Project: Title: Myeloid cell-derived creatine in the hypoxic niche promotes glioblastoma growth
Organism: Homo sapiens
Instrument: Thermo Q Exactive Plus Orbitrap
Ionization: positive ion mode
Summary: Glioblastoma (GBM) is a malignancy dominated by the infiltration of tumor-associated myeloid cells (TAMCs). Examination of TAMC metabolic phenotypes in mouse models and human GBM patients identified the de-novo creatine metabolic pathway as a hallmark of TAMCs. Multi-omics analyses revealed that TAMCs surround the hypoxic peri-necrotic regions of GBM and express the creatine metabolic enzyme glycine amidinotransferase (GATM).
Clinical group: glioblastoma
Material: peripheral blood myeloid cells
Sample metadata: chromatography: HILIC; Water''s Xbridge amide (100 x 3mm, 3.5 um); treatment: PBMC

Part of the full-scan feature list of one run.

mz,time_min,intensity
304.248,16.48,1.2e4
146.160,16.52,1.7e4
150.112,16.52,1.6e4
306.787,16.52,1.2e4
180.044,16.52,1.1e4
222.112,16.52,1.1e4
116.075,16.52,9.9e3
89.071,16.55,3.7e4
316.961,16.55,1.8e4
214.180,16.55,1.5e4
684.486,16.55,1.5e4
77.071,16.58,7.9e4
98.060,16.58,1.9e4
354.866,16.58,1.6e4
190.144,16.58,1.5e4
201.123,16.58,1.2e4
473.264,16.58,1.2e4
345.231,16.62,2.2e4
270.810,16.62,1.9e4
596.436,16.62,1.7e4
141.139,16.62,1.4e4
220.925,16.62,1.3e4
147.998,16.62,1.3e4
312.827,16.62,1.1e4
83.058,16.65,3.9e4
358.029,16.65,2.3e4
96.928,16.65,1.4e4
137.059,16.65,1.4e4
86.071,16.65,1.0e4
325.161,16.68,2.0e4
298.186,16.68,1.7e4
213.934,16.68,1.2e4
146.159,16.72,2.1e4
266.152,16.72,2.0e4
245.043,16.72,1.3e4
137.948,16.72,1.1e4
216.196,16.75,1.5e4
132.085,16.75,1.3e4
502.374,16.75,1.2e4
332.810,16.78,1.8e4
131.090,16.78,1.5e4
405.210,16.78,1.3e4
180.113,16.78,9.9e3
183.124,16.82,1.7e4
564.358,16.82,1.7e4
178.925,16.82,1.1e4
617.821,16.85,2.4e4
185.128,16.85,2.1e4
341.218,16.85,1.6e4
258.279,16.85,1.5e4
77.071,16.88,7.5e4
706.224,16.88,4.9e4
214.850,16.88,2.2e4
215.158,16.88,1.5e4
151.123,16.88,1.2e4
477.310,16.88,1.1e4
706.080,16.92,5.2e4
823.426,16.92,2.8e4
457.303,16.92,1.2e4
230.211,16.92,1.1e4
143.118,16.95,1.4e4
89.071,16.98,2.5e4
146.171,16.98,2.3e4
172.851,16.98,1.5e4
200.111,16.98,1.4e4
180.044,16.98,1.3e4
200.894,16.98,1.3e4
316.961,16.98,1.1e4
258.230,16.98,9.9e3
62.982,17.02,1.7e4
106.971,17.02,1.4e4
146.060,17.02,1.3e4
243.134,17.02,1.2e4
77.071,17.05,8.9e4
123.120,17.05,2.7e4
162.076,17.05,1.5e4
552.410,17.05,1.4e4
473.264,17.05,1.4e4
144.048,17.05,1.2e4
370.785,17.05,1.1e4
216.159,17.05,1.1e4
171.076,17.08,1.7e4
298.000,17.08,1.1e4
363.035,17.08,1.0e4
445.335,17.08,1.0e4
306.264,17.12,1.6e4
226.180,17.12,1.1e4
131.082,17.15,1.6e5
114.893,17.15,3.9e4
89.071,17.15,2.7e4
198.876,17.15,2.4e4
170.081,17.15,1.2e4
185.077,17.15,1.1e4
163.087,17.15,1.1e4
83.063,17.18,3.0e4
142.123,17.18,1.7e4
354.866,17.18,1.4e4
193.155,17.22,1.1e5
265.212,17.22,1.7e4
296.306,17.22,1.2e4
564.358,17.25,1.5e4
79.042,17.25,1.5e4
150.112,17.25,1.3e4
709.933,17.32,1.3e5
112.896,17.32,1.2e5
153.066,17.32,2.0e4
344.316,17.32,1.1e4
709.790,17.35,1.1e5
828.088,17.35,1.0e5
710.220,17.35,8.7e4
827.920,17.35,8.2e4
710.076,17.35,7.5e4
395.195,17.35,4.2e4
827.752,17.35,4.1e4
248.186,17.35,1.6e4
306.787,17.35,1.5e4
98.060,17.35,1.3e4
314.268,17.35,1.2e4
286.238,17.35,1.0e4
621.442,17.39,2.0e4
211.108,17.39,1.3e4
508.384,17.39,1.3e4
125.090,17.39,1.2e4
487.213,17.42,5.8e4
89.071,17.42,3.0e4
200.111,17.42,1.5e4
149.081,17.42,1.2e4
106.972,17.42,1.2e4
216.159,17.45,1.0e4
147.998,17.45,8.6e3
245.043,17.49,1.4e4
133.032,17.49,1.2e4
179.994,17.52,1.9e4
164.092,17.52,1.9e4
216.196,17.52,1.5e4
206.027,17.52,1.4e4
151.123,17.52,1.3e4
340.902,17.52,1.2e4
146.060,17.52,1.1e4
226.073,17.52,1.1e4
74.060,17.55,3.1e5
274.855,17.55,1.5e4
151.062,17.55,1.4e4
258.230,17.55,1.4e4
300.863,17.55,1.2e4
164.082,17.55,1.1e4
230.150,17.59,1.6e4
215.158,17.59,1.4e4
200.894,17.59,1.3e4
243.134,17.59,1.3e4
332.885,17.59,1.2e4
186.995,17.62,1.5e4
166.055,17.62,1.5e4
290.813,17.62,1.4e4
132.085,17.62,1.3e4
133.076,17.62,1.2e4
265.212,17.65,2.0e4
363.036,17.65,1.5e4
131.090,17.65,1.3e4
230.211,17.69,1.5e4
126.074,17.69,1.3e4
118.077,17.69,1.1e4
89.071,17.72,2.2e4
161.092,17.72,2.1e4
80.037,17.72,1.8e4
306.787,17.72,1.2e4
180.044,17.72,9.1e3
290.269,17.75,1.7e4
146.159,17.79,3.8e4
433.331,17.79,1.2e4
133.086,17.79,1.2e4
129.074,17.79,1.0e4
218.175,17.79,8.2e3
162.076,17.82,1.6e4
207.113,17.82,1.4e4
180.102,17.82,1.3e4
164.128,17.82,1.3e4
106.050,17.82,1.2e4
125.090,17.82,1.2e4
85.076,17.82,1.0e4
95.060,17.86,3.7e5
245.220,17.86,3.4e4
195.088,17.86,2.1e4
176.092,17.86,1.9e4
137.059,17.86,1.5e4
640.461,17.86,1.4e4
245.246,17.89,3.0e4
89.071,17.89,2.7e4
244.202,17.89,1.1e4
420.318,17.89,1.1e4
146.171,17.92,2.7e4
258.279,17.92,1.5e4
62.982,17.92,1.4e4
182.081,17.92,1.2e4
356.858,17.92,1.2e4
220.925,17.92,9.1e3
316.837,17.96,1.4e4
243.134,17.96,1.4e4
153.066,17.96,1.3e4
202.144,17.96,1.1e4
147.171,17.99,1.2e4
146.171,18.02,2.7e4
372.832,18.02,1.5e4
100.039,18.02,1.5e4
139.915,18.02,1.2e4
77.071,18.06,9.8e4
372.347,18.06,1.7e4
332.885,18.06,1.3e4
138.067,18.06,1.2e4
89.071,18.09,2.6e4
187.096,18.09,1.6e4
184.181,18.09,1.0e4
175.108,18.12,1.6e4
254.836,18.12,1.2e4
201.123,18.12,1.1e4
157.134,18.12,1.1e4
164.082,18.16,1.7e4
79.042,18.16,1.6e4
684.487,18.16,1.3e4
164.128,18.16,1.3e4
437.043,18.16,1.2e4
208.075,18.16,1.1e4
101.071,18.19,2.3e5
89.071,18.22,3.1e4
132.097,18.22,1.7e4
120.102,18.22,1.2e4
216.123,18.26,1.4e4
222.112,18.26,1.2e4
202.969,18.29,1.9e4
137.948,18.29,1.5e4
188.092,18.29,1.2e4
118.077,18.29,1.2e4
204.087,18.29,1.0e4
158.096,18.29,1.0e4
146.171,18.32,3.2e4
174.128,18.32,2.1e4
473.264,18.32,1.6e4
306.264,18.32,1.5e4
230.150,18.32,1.5e4
130.106,18.32,1.2e4
133.076,18.32,1.1e4
113.107,18.36,2.4e5
246.181,18.36,1.7e4
264.217,18.36,1.5e4
728.514,18.36,1.2e4
131.090,18.36,1.1e4
152.100,18.36,1.1e4
189.123,18.39,1.9e4
180.102,18.39,1.2e4
234.834,18.39,1.2e4
149.081,18.39,1.1e4
83.058,18.43,4.8e4
245.246,18.46,4.9e4
123.120,18.46,4.3e4
214.180,18.46,2.6e4
245.250,18.46,2.4e4
163.087,18.46,1.9e4
174.149,18.46,1.7e4
229.199,18.46,1.4e4
129.074,18.46,1.4e4
114.128,18.46,1.2e4
207.113,18.46,1.1e4
162.076,18.46,1.0e4
101.071,18.49,2.3e5
116.107,18.49,6.2e4
546.399,18.49,1.7e4
153.066,18.49,1.6e4
74.060,18.52,3.6e5
186.995,18.52,1.6e4
552.410,18.52,1.6e4
314.268,18.52,1.6e4
370.295,18.52,1.3e4
684.486,18.52,1.3e4
640.461,18.52,1.3e4
367.094,18.52,1.3e4
207.137,18.52,1.2e4
200.894,18.56,2.0e4
182.081,18.56,1.3e4
105.074,18.56,1.3e4
356.858,18.56,1.2e4
300.228,18.59,1.2e4
102.128,18.59,1.1e4
445.335,18.59,9.9e3
128.953,18.62,9.1e4
147.998,18.62,2.9e4
77.071,18.66,1.2e5
89.071,18.66,3.0e4
137.059,18.66,1.4e4
240.925,18.66,1.1e4
414.321,18.69,2.0e4
74.060,18.73,3.5e5
216.196,18.73,1.3e4
590.425,18.73,1.1e4
83.081,18.76,1.5e4
177.160,18.76,1.2e4
153.139,18.79,1.1e4
113.107,18.86,2.7e5
365.157,18.86,1.3e4
